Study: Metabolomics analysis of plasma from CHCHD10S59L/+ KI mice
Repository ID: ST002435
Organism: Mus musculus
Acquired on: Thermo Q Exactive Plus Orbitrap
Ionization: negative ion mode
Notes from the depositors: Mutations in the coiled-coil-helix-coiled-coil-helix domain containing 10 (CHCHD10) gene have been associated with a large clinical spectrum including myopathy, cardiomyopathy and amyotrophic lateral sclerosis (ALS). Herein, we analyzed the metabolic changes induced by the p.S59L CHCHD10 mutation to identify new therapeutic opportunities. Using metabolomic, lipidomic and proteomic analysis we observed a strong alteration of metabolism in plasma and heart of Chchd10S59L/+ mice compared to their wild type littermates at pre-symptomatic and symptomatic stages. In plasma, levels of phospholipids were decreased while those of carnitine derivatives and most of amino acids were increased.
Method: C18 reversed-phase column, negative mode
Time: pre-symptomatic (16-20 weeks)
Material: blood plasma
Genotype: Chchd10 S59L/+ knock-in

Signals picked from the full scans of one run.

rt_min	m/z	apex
4.07	113.925	1.7e5
4.08	118.926	2.4e5
4.14	118.926	2.5e5
4.19	118.926	2.2e5
4.19	90.932	2.0e5
4.25	118.926	2.6e5
4.26	235.072	2.1e5
4.29	118.926	2.4e5
4.32	118.926	2.6e5
4.41	99.925	4.7e5
4.45	212.054	2.6e5
4.46	74.023	2.0e5
4.46	288.990	2.2e5
4.47	118.926	2.6e5
4.52	283.069	7.5e5
4.53	118.926	2.6e5
4.56	118.926	2.5e5
4.60	163.941	2.5e5
4.62	308.099	2.2e5
4.67	99.925	5.0e5
4.68	118.926	2.4e5
4.68	90.932	2.1e5
4.70	118.926	2.7e5
4.73	215.868	8.0e5
4.73	118.926	2.6e5
4.78	118.926	2.5e5
4.79	117.018	2.7e5
4.79	257.078	1.7e5
4.85	118.926	2.6e5
4.85	261.979	1.9e5
4.85	117.055	6.3e5
4.86	159.065	2.3e5
4.87	118.926	2.4e5
4.88	61.987	2.7e5
4.88	113.925	2.4e5
4.88	235.082	6.0e5
4.89	309.110	3.3e5
4.89	118.926	2.5e5
4.95	118.926	2.6e5
4.97	117.018	2.6e5
